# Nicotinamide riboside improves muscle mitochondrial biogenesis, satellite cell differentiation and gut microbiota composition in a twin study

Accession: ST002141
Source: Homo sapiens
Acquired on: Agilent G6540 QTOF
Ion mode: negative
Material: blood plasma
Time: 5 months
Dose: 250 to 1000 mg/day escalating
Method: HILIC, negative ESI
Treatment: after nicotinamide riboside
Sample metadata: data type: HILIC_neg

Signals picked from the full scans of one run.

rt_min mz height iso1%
6.28 416.999 1.1e3 -
6.28 672.995 9.9e2 -
6.28 551.004 9.5e2 -
6.28 510.996 9.5e2 -
6.29 390.997 1.3e3 -
6.29 482.999 1.1e3 -
6.29 544.993 9.9e2 -
6.29 576.998 9.5e2 -
6.29 517.003 9.4e2 -
6.30 342.991 1.2e3 -
6.30 580.998 1.1e3 -
6.30 454.999 1.0e3 -
6.30 635.002 9.4e2 -
6.30 633.004 9.4e2 -
6.31 268.990 1.1e3 -
6.31 646.999 1.0e3 -
6.31 372.996 9.6e2 -
6.31 466.998 9.4e2 -
6.32 356.996 1.3e3 -
6.32 638.998 9.4e2 -
6.33 306.999 1.2e3 -
6.33 656.999 9.9e2 -
6.33 667.003 9.2e2 -
6.34 532.998 9.5e2 -
6.34 560.999 9.4e2 -
6.34 563.002 9.4e2 -
6.35 334.994 1.2e3 -
6.35 318.985 1.1e3 -
6.35 322.992 1.1e3 -
6.35 408.995 1.1e3 -
6.35 496.999 9.8e2 -
6.35 612.996 9.5e2 -
6.36 516.993 1.0e3 -
6.36 693.003 1.0e3 -
6.36 732.996 9.2e2 -
6.37 188.983 1.4e3 -
6.37 300.993 1.3e3 -
6.37 621.000 1.1e3 -
6.37 626.996 1.0e3 -
6.37 362.993 9.8e2 -
6.37 502.994 9.6e2 -
6.38 542.994 9.8e2 -
6.39 522.994 1.0e3 -
6.39 713.994 9.7e2 -
6.39 414.993 9.2e2 -
6.40 1405.013 1.1e3 -
6.40 420.997 1.0e3 -
6.40 310.996 9.5e2 -
6.40 681.004 9.2e2 -
6.42 439.003 1.0e3 -
6.42 1382.027 9.5e2 -
6.42 370.994 9.5e2 -
6.42 645.003 9.2e2 -
6.42 360.993 9.1e2 -
6.43 1057.998 1.3e3 -
6.43 710.999 1.2e3 -
6.43 378.993 1.1e3 -
6.43 300.999 9.6e2 -
6.44 604.998 1.1e3 -
6.44 454.999 1.1e3 -
6.44 392.992 1.0e3 -
6.45 456.994 1.3e3 -
6.46 711.989 1.4e3 -
6.46 416.994 1.2e3 -
6.46 615.005 1.1e3 -
6.47 332.996 1.3e3 -
6.47 340.998 1.2e3 -
6.47 346.993 1.1e3 -
6.47 465.001 1.0e3 -
6.47 388.999 9.8e2 -
6.48 442.994 9.6e2 -
6.49 472.997 1.2e3 -
6.49 683.003 1.1e3 -
6.49 528.997 9.8e2 -
6.49 516.997 9.5e2 -
6.50 302.991 1.2e3 -
6.50 384.994 1.2e3 -
6.50 498.999 1.1e3 -
6.50 480.996 1.1e3 -
6.50 426.996 9.7e2 -
6.50 390.994 9.5e2 -
6.50 94.995 9.1e2 -
6.51 146.046 1.3e3 -
6.51 486.999 1.1e3 -
6.51 480.989 1.1e3 -
6.51 226.995 1.1e3 -
6.51 230.990 1.0e3 -
6.51 593.004 9.5e2 -
6.52 322.996 1.0e3 -
6.52 584.998 9.8e2 -
6.53 394.990 1.3e3 -
6.53 430.994 1.1e3 -
6.53 457.000 9.4e2 -
6.55 522.994 1.2e3 -
6.55 482.996 1.1e3 -
6.55 284.995 1.0e3 -
6.55 462.991 9.6e2 -
6.55 414.999 9.2e2 -
6.56 356.994 1.1e3 -
6.57 372.991 1.1e3 -
6.57 577.002 9.9e2 -
6.58 218.989 1.4e3 -
6.58 405.000 1.1e3 -
6.58 518.999 1.0e3 -
6.58 436.993 1.0e3 -
6.58 560.999 1.0e3 -
6.59 434.994 1.3e3 -
6.59 338.997 1.0e3 -
6.59 360.995 9.7e2 -
6.60 326.991 1.4e3 -
6.60 406.993 1.4e3 -
6.60 318.986 1.3e3 -
6.60 300.993 1.2e3 -
6.60 586.995 1.0e3 -
6.60 631.003 9.7e2 -
6.60 520.998 9.3e2 -
6.62 485.000 1.2e3 -
6.62 537.001 1.1e3 -
6.62 707.001 9.6e2 -
6.62 722.998 9.6e2 -
6.62 470.998 9.1e2 -
6.63 637.003 1.1e3 -
6.63 430.993 1.1e3 -
6.63 468.992 1.1e3 -
6.63 336.993 1.0e3 -
6.63 584.994 1.0e3 -
6.64 554.997 1.2e3 -
6.64 550.996 1.1e3 -
6.64 394.990 1.1e3 -
6.65 615.001 1.1e3 -
6.66 460.996 1.1e3 -
6.66 580.998 1.1e3 -
6.66 406.996 1.0e3 -
6.66 306.995 9.7e2 -
6.66 650.998 9.6e2 -
6.67 416.997 1.2e3 -
6.67 565.002 9.8e2 -
6.68 296.997 1.1e3 -
6.68 618.999 1.0e3 -
6.68 730.991 9.8e2 -
6.69 314.991 1.4e3 -
6.69 520.992 9.7e2 -
6.69 510.996 9.5e2 -
6.69 593.000 9.4e2 -
6.69 456.994 9.1e2 -
6.70 454.994 1.3e3 -
6.70 482.990 1.1e3 -
6.70 342.990 1.1e3 -
6.70 569.001 9.9e2 -
6.71 302.990 1.2e3 -
6.71 685.000 1.1e3 -
6.71 322.993 1.0e3 -
6.72 268.988 1.3e3 -
6.72 514.997 1.1e3 -
6.73 444.988 1.0e3 -
6.74 758.995 1.1e3 -
6.74 386.991 1.0e3 -
6.74 552.998 1.0e3 -
6.74 426.989 1.0e3 -
6.74 474.996 9.6e2 -
6.74 280.988 9.3e2 -
6.75 422.997 1.2e3 -
6.75 350.994 1.1e3 -
6.75 250.995 1.0e3 -
6.75 470.995 9.8e2 -
6.75 488.990 9.7e2 -
6.75 274.993 9.1e2 -
6.76 292.989 1.1e3 -
6.76 402.990 9.9e2 -
6.76 382.998 9.2e2 -
6.76 466.994 9.2e2 -
6.76 424.988 9.1e2 -
6.77 572.999 1.0e3 -
6.77 446.996 1.0e3 -
6.77 306.996 9.9e2 -
6.77 506.992 9.6e2 -
6.77 138.986 9.1e2 -
6.78 372.995 1.0e3 -
6.78 579.000 9.8e2 -
6.79 336.990 1.0e3 -
6.79 524.999 9.8e2 -
6.80 368.989 1.2e3 -
6.80 340.999 1.1e3 -
6.80 396.993 1.1e3 -
6.80 464.999 1.0e3 -
6.80 438.997 1.0e3 -
6.81 324.992 1.2e3 -
6.81 334.997 9.9e2 -
6.81 450.992 9.9e2 -
6.81 588.998 9.2e2 -
6.82 486.999 1.1e3 -
6.82 531.001 1.0e3 -
6.83 479.000 1.2e3 -
6.83 228.993 9.3e2 -
6.83 482.996 9.2e2 -
6.84 344.990 1.3e3 -
6.84 536.998 9.5e2 -
6.85 422.990 9.9e2 -
6.85 630.996 9.7e2 -
6.85 594.996 9.5e2 -
